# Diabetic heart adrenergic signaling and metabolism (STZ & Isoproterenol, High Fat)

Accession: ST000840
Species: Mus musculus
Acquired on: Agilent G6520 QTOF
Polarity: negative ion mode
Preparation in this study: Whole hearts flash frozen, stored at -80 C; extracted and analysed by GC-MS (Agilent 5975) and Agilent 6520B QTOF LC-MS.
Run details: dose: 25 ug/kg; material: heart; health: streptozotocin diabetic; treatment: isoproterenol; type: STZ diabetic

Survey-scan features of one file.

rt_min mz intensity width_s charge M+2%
11.24 450.086 9.0e2 29 - -
11.26 470.096 1.3e3 27 1 -
11.26 699.466 1.0e3 6 - -
11.27 288.115 1.9e3 10 - -
11.27 832.566 9.2e2 20 1 -
11.29 871.541 1.5e3 14 - -
11.31 637.195 8.1e2 106 - -
11.32 421.217 1.5e3 60 1 -
11.34 451.081 3.1e3 37 1 -
11.37 307.106 1.6e3 11 - -
11.37 896.570 1.1e3 109 - -
11.37 149.041 8.8e2 10 - -
11.39 176.044 1.2e3 7 - -
11.41 233.049 1.3e3 7 - -
11.44 195.083 1.6e3 10 - -
11.46 195.081 1.9e3 14 - -
11.46 747.484 1.1e3 88 - -
11.46 832.559 9.6e2 132 - -
11.47 103.037 2.2e3 12 - -
11.49 176.041 1.0e3 33 - -
11.49 284.261 9.3e2 61 - -
11.49 136.888 8.9e2 78 - -
11.49 636.200 7.9e2 38 - -
11.51 231.058 1.9e3 26 - -
11.51 519.099 1.3e3 83 - -
11.52 146.044 1.8e3 8 - -
11.52 443.123 1.4e3 36 - -
11.52 178.054 9.8e2 23 - -
11.54 233.050 1.3e3 22 - -
11.56 147.062 1.8e3 11 - -
11.56 253.036 7.9e2 8 - -
11.57 699.460 1.2e3 38 - -
11.57 200.883 8.4e2 18 - -
11.59 131.079 4.1e3 27 - -
11.59 864.556 1.6e3 104 - -
11.59 635.195 1.2e3 130 - -
11.61 325.024 1.1e3 23 - -
11.62 280.230 2.1e3 193 - -
11.64 230.006 9.0e2 11 - -
11.64 256.847 7.9e2 17 - -
11.66 788.506 2.9e3 173 - -
11.66 247.039 1.5e3 26 - -
11.66 195.806 1.1e3 60 - -
11.66 409.071 8.5e2 11 - -
11.69 763.495 4.1e3 176 - -
11.69 189.082 1.2e3 9 - -
11.69 345.083 8.3e2 48 - -
11.70 204.082 3.1e3 19 - -
11.70 232.918 9.4e2 35 - -
11.74 789.513 1.6e3 75 - -
11.74 199.070 1.3e3 7 - -
11.74 230.143 1.0e3 32 - -
11.75 154.942 1.5e3 70 - -
11.75 189.083 1.4e3 19 - -
11.79 153.026 8.5e2 14 - -
11.80 173.002 2.2e3 14 - -
11.80 764.498 1.3e3 137 - -
11.82 110.069 1.1e3 15 - -
11.82 208.978 1.0e3 13 - -
11.84 246.102 8.4e2 12 - -
11.85 285.048 8.4e2 4 - -
11.87 283.051 1.8e3 15 - -
11.87 197.803 1.3e3 84 - -
11.95 327.225 8.8e2 65 - -
12.00 216.093 1.0e3 13 - -
12.02 519.103 1.2e3 10 - -
12.02 405.150 9.6e2 10 - -
12.02 136.931 8.2e2 52 - -
12.02 249.030 7.9e2 10 - -
12.04 865.560 9.8e2 104 - -
12.05 172.953 2.8e3 66 - -
12.05 325.024 1.3e3 30 - -
12.05 792.538 9.6e2 61 - -
12.05 196.896 8.2e2 21 - -
12.07 179.051 1.1e3 13 - -
12.07 262.866 1.1e3 58 - -
12.07 274.046 9.1e2 40 - -
12.09 208.066 8.1e2 13 - -
12.10 154.939 1.9e3 11 - -
12.10 180.944 9.9e2 26 - -
12.12 252.060 1.8e3 47 - -
12.12 234.093 9.5e2 10 - -
12.14 188.930 9.3e2 37 - -
12.14 198.893 8.9e2 29 - -
12.14 176.042 8.7e2 90 - -
12.19 192.983 2.2e3 9 - -
12.19 248.969 1.1e3 10 - -
12.20 89.022 9.8e2 7 - -
12.20 238.998 9.6e2 11 - -
12.20 230.932 8.5e2 5 - -
12.20 747.485 8.1e2 41 - -
12.20 209.062 8.0e2 8 - -
12.20 790.516 8.0e2 27 - -
12.22 278.050 2.8e3 6 - -
12.22 194.980 1.3e3 7 - -
12.22 75.007 7.9e2 12 - -
12.24 136.029 2.8e3 11 - -
12.24 157.000 2.4e3 7 - -
12.24 380.082 1.1e3 11 - -
12.24 233.039 1.0e3 8 - -
12.24 293.042 9.7e2 5 - -
12.24 117.014 9.3e2 12 - -
12.25 241.054 1.6e3 12 - -
12.27 203.098 4.1e3 13 1 -
12.27 272.825 8.1e2 28 - -
12.30 873.469 1.0e3 81 1 -
12.32 154.930 1.8e3 12 - -
12.32 155.042 7.9e2 8 - -
12.33 280.835 1.0e3 29 - -
12.33 214.864 1.0e3 38 - -
12.38 288.797 9.1e2 24 - -
12.40 110.896 3.2e3 107 - -
12.40 282.996 9.5e2 8 - -
12.40 336.800 9.2e2 41 - -
12.40 192.954 8.5e2 17 - -
12.40 171.003 8.4e2 11 - -
12.42 378.096 1.3e3 10 - -
12.43 256.230 1.4e3 42 - -
12.45 284.260 8.5e2 69 - -
12.47 352.771 1.1e3 23 - -
12.47 196.911 1.1e3 14 - -
12.47 368.747 1.1e3 21 - -
12.48 215.027 1.1e3 37 - -
12.48 828.979 8.1e2 7 - -
12.50 249.026 1.0e3 20 - -
12.52 325.021 1.2e3 11 - -
12.52 274.046 7.9e2 35 - -
12.53 233.979 2.5e3 9 - -
12.53 344.011 2.2e3 11 - -
12.53 203.970 1.7e3 11 - -
12.53 384.027 1.5e3 11 - -
12.53 515.263 9.6e2 18 - -
12.53 218.003 9.5e2 8 - -
12.53 417.935 9.3e2 9 - -
12.53 254.868 9.2e2 21 - -
12.53 312.787 8.6e2 12 - -
12.53 419.928 7.9e2 8 - -
12.55 179.051 4.1e3 11 1 -
12.55 181.023 3.8e3 35 - -
12.55 324.009 3.4e3 10 - -
12.55 308.035 2.5e3 10 1 -
12.55 187.995 1.9e3 9 - -
12.55 345.079 9.8e2 12 - -
12.55 958.209 8.4e2 12 - -
12.55 368.055 7.9e2 8 - -
12.57 325.017 1.1e3 7 - -
12.57 470.246 1.1e3 14 - -
12.58 204.908 3.4e3 127 - -
12.58 253.210 8.5e2 17 - -
12.60 260.874 1.5e3 84 - -
12.63 286.800 7.9e2 59 - -
12.65 225.092 1.7e3 36 - -
12.65 307.061 1.1e3 13 - -
12.65 304.769 9.6e2 33 - -
12.67 292.821 1.2e3 21 - -
12.67 326.834 9.0e2 10 - -
12.67 270.836 8.9e2 21 - -
12.70 165.036 2.5e3 9 - -
12.70 864.552 1.3e3 76 - -
12.70 288.798 1.1e3 38 - -
12.70 991.930 8.0e2 99 - -
12.72 278.841 2.0e3 111 - -
12.72 310.791 1.7e3 15 - -
12.73 270.840 1.1e3 24 - -
12.73 416.753 9.0e2 6 - -
12.75 287.046 9.6e2 8 - -
12.77 94.978 8.8e2 86 - -
12.78 154.912 4.0e3 23 - -
12.78 228.842 1.5e3 89 - -
12.78 180.947 1.1e3 33 - -
12.78 111.016 1.0e3 7 - -
12.78 421.216 8.1e2 13 - -
12.80 872.471 1.7e3 100 - -
12.80 192.951 9.2e2 38 - -
12.85 132.935 2.7e3 105 - -
12.85 308.093 1.8e3 11 1 -
12.85 368.748 1.6e3 69 - -
12.85 334.813 1.0e3 6 - -
12.85 304.772 8.8e2 8 - -
12.85 426.706 8.0e2 35 - -
12.87 352.773 1.4e3 31 - -
12.87 72.968 1.2e3 93 - -
12.87 405.148 1.1e3 58 - -
12.87 416.752 9.2e2 44 - -
12.87 461.263 7.9e2 26 - -
12.87 198.899 7.9e2 16 - -
12.88 374.768 1.2e3 37 - -
12.88 172.996 9.7e2 13 - -
12.88 280.836 9.2e2 58 - -
12.88 818.544 9.1e2 38 - -
12.90 249.021 1.2e3 14 - -
12.90 336.805 1.0e3 32 - -
12.90 176.039 9.9e2 11 - -
12.90 304.770 9.5e2 60 - -
12.92 871.543 8.6e2 37 - -
12.93 276.847 2.2e3 76 - -
12.93 248.967 1.1e3 24 - -
12.95 296.812 1.7e3 88 - -
12.95 887.544 8.1e2 70 - -
12.96 350.778 1.6e3 52 - -
12.96 416.747 9.4e2 24 - -
12.98 230.839 1.6e3 44 - -
12.98 114.977 1.3e3 78 - -
12.98 196.917 1.3e3 16 - -
12.98 180.948 1.2e3 29 - -
13.00 290.079 2.4e3 10 - -
13.00 312.785 1.3e3 25 - -
13.00 370.746 9.6e2 55 - -
13.01 114.923 1.7e3 82 - -
13.01 334.812 1.1e3 17 - -
13.03 789.513 1.4e3 83 1 -
13.03 248.968 1.1e3 20 - -
13.03 120.036 8.6e2 16 - -
13.05 441.123 3.6e3 169 1 -
13.05 282.245 1.4e3 163 - -
13.05 134.929 8.4e2 8 - -
13.06 154.911 3.9e3 15 - -
13.06 154.937 2.8e3 15 - -
13.06 195.045 2.8e3 16 - -
13.06 230.843 1.4e3 5 - -
13.06 896.577 8.0e2 21 - -
13.08 60.992 1.9e3 77 - -
13.08 222.880 1.4e3 95 - -
13.08 366.752 1.1e3 63 - -
13.10 238.854 2.2e3 72 - -
13.10 443.122 2.0e3 104 - -
13.10 212.869 1.4e3 98 - -
13.10 214.867 1.2e3 58 - -
13.11 256.230 1.4e3 163 - -
13.13 215.027 9.1e2 28 - -
13.15 352.775 1.3e3 66 - -
13.15 873.465 8.4e2 10 - -
13.16 156.986 3.4e3 90 - -
13.16 358.792 1.8e3 79 - -
13.16 426.711 8.3e2 18 - -
13.18 108.899 4.0e3 108 - -
13.18 294.814 3.5e3 95 - -
13.18 310.788 2.3e3 58 - -
13.20 764.496 1.1e3 55 - -
13.21 188.900 1.6e3 65 - -
13.21 515.270 8.4e2 31 - -
13.21 286.802 8.3e2 18 - -
13.25 230.840 1.3e3 49 - -
13.25 307.107 1.1e3 12 - -
13.25 230.906 1.1e3 86 - -
13.26 260.108 1.1e3 8 - -
13.26 145.057 1.1e3 34 - -
13.26 432.724 9.8e2 54 - -
13.26 503.261 8.1e2 47 - -
13.28 489.263 8.7e2 58 - -
13.28 517.265 8.0e2 17 - -
13.30 292.821 2.0e3 79 - -
13.30 117.015 1.3e3 12 - -
13.31 503.267 7.9e2 8 - -
13.33 116.033 8.6e2 13 - -
13.33 134.930 8.1e2 8 - -
13.35 130.084 9.7e2 8 - -
13.35 334.816 8.2e2 20 - -
13.38 312.790 1.4e3 7 - -
13.41 154.938 2.6e3 23 - -
13.41 312.787 1.5e3 40 - -
13.41 374.768 9.4e2 14 - -
13.43 180.949 9.7e2 34 - -
13.43 433.288 9.5e2 37 - -
13.43 327.224 8.1e2 21 - -
13.45 342.818 1.1e3 18 - -
13.45 470.242 7.9e2 21 - -
13.46 350.779 1.2e3 34 - -
13.51 248.969 1.0e3 37 - -
13.53 336.804 8.3e2 21 - -
13.55 156.909 1.5e3 67 - -
13.56 487.271 1.2e3 71 - -
13.60 789.514 1.5e3 25 - -
13.61 116.961 1.5e3 27 - -
13.61 836.515 1.1e3 42 - -
13.63 442.125 1.0e3 26 - -
13.63 214.865 9.1e2 34 - -
13.64 487.271 1.1e3 30 - -
13.66 238.858 1.6e3 22 - -
13.66 112.893 9.4e2 90 - -
13.71 196.917 1.0e3 35 - -
13.74 247.036 1.1e3 28 - -
13.74 215.026 8.3e2 18 - -
13.76 1112.964 8.4e2 18 - -
13.78 470.246 9.4e2 10 1 -
13.78 134.888 9.2e2 13 - -
13.78 180.948 8.1e2 11 - -
13.81 342.817 8.0e2 12 - -
13.83 248.967 1.0e3 19 - -
13.84 862.525 9.0e2 8 - -
13.84 461.261 8.0e2 19 - -
13.86 145.057 8.6e2 32 - -
13.86 345.081 8.3e2 27 - -
13.88 156.910 1.1e3 17 - -
13.93 245.911 1.9e3 10 - -
13.94 227.941 3.8e3 8 - -
13.94 291.918 1.9e3 10 - -
13.94 307.892 1.9e3 7 - -
13.94 365.851 1.2e3 6 - -
13.94 301.875 8.1e2 5 - -
13.96 225.947 3.3e3 5 - -
13.96 243.915 3.0e3 8 - -
13.96 209.973 2.5e3 9 - -
13.96 189.984 2.2e3 9 - -
13.96 346.981 2.1e3 7 - -
13.96 267.955 2.0e3 9 - -
13.96 134.892 1.8e3 18 - -
13.96 251.982 1.7e3 7 - -
13.96 229.937 1.4e3 8 - -
13.96 205.958 8.8e2 8 - -
13.96 275.946 8.6e2 8 - -
13.98 325.000 3.1e3 5 - -
13.98 211.968 1.0e3 7 - -
13.99 71.012 3.9e3 10 - -
13.99 525.981 1.2e3 3 - -
13.99 965.604 1.1e3 7 - -
13.99 510.005 1.0e3 4 - -
13.99 547.966 8.2e2 9 - -
14.01 88.038 3.9e3 9 - -
14.01 360.994 2.6e3 9 - -
14.01 355.990 1.1e3 4 - -
14.03 356.988 1.7e3 10 - -
14.03 323.041 1.4e3 9 - -
14.04 539.995 2.1e3 7 - -
14.04 524.019 1.1e3 7 - -
14.06 169.026 1.8e3 13 - -
14.06 356.985 1.5e3 10 - -
14.06 359.036 1.0e3 9 - -
14.06 546.003 9.8e2 7 - -
14.06 583.955 8.0e2 6 - -
14.08 575.990 2.9e3 8 1 -
14.08 979.621 1.2e3 12 - -
14.08 615.929 8.4e2 5 - -
14.08 581.985 7.8e2 9 - -
14.09 219.972 3.6e3 12 - -
14.09 337.056 3.4e3 9 - -
14.09 560.015 1.7e3 8 - -
14.09 613.941 1.7e3 8 - -
14.09 265.998 1.7e3 15 - -
14.09 221.970 1.7e3 12 - -
14.09 597.971 1.4e3 9 - -
14.09 225.981 1.4e3 8 - -
14.09 466.913 1.2e3 9 - -
14.11 337.054 2.8e3 9 - -
14.11 591.963 2.0e3 8 - -
14.11 281.969 1.8e3 14 - -
14.11 205.997 1.5e3 14 - -
14.11 538.030 1.2e3 7 - -
14.11 448.943 9.8e2 9 - -
14.11 208.016 8.7e2 13 - -
14.11 315.891 7.9e2 12 - -
14.13 437.066 9.6e2 7 - -
14.13 480.893 9.2e2 11 - -
14.13 289.958 8.8e2 14 - -
14.14 223.989 2.9e3 15 - -
14.14 305.933 2.5e3 15 - -
14.14 281.973 2.1e3 12 - -
14.14 321.906 1.9e3 17 - -
14.14 258.923 8.0e2 9 - -
14.16 259.927 2.1e3 16 - -
14.16 464.916 1.7e3 12 - -
14.16 297.920 8.6e2 16 - -
14.16 361.896 8.6e2 14 - -
14.18 243.953 1.8e3 9 - -
14.18 313.895 9.2e2 7 - -
14.24 110.896 1.4e3 34 - -
14.24 156.912 9.5e2 5 - -
14.26 296.813 9.5e2 21 - -
14.27 278.842 1.2e3 25 - -
14.27 232.914 9.1e2 15 - -
14.29 204.908 2.6e3 88 - -
14.29 443.124 1.0e3 10 - -
14.31 419.056 1.7e3 38 - -
14.31 247.034 1.3e3 13 - -
14.31 292.820 8.5e2 32 - -
14.31 861.527 8.2e2 32 - -
14.31 196.920 7.8e2 10 - -
14.32 156.909 1.3e3 25 - -
14.32 156.986 9.2e2 35 - -
14.34 441.123 2.3e3 119 1 -
14.34 294.815 1.8e3 39 - -
14.36 108.899 1.8e3 46 - -
14.36 160.057 1.0e3 11 - -
14.36 529.277 8.1e2 18 - -
14.37 358.792 8.7e2 12 - -
14.37 325.023 8.5e2 18 - -
14.39 437.065 1.1e3 24 - -
14.39 503.263 1.0e3 30 - -
14.39 515.271 9.2e2 32 - -
14.41 525.050 2.6e3 8 - -
14.41 523.068 1.6e3 9 - -
14.41 60.992 1.4e3 62 - -
14.42 487.090 4.0e3 9 1 -
14.42 736.018 2.2e3 10 1 82
14.42 325.018 1.0e3 16 - -
14.42 461.262 9.3e2 18 - -
14.42 274.046 7.9e2 30 - -
14.44 562.024 3.3e3 12 1 -
14.44 720.043 1.1e3 12 - -
14.44 249.023 9.5e2 13 - -
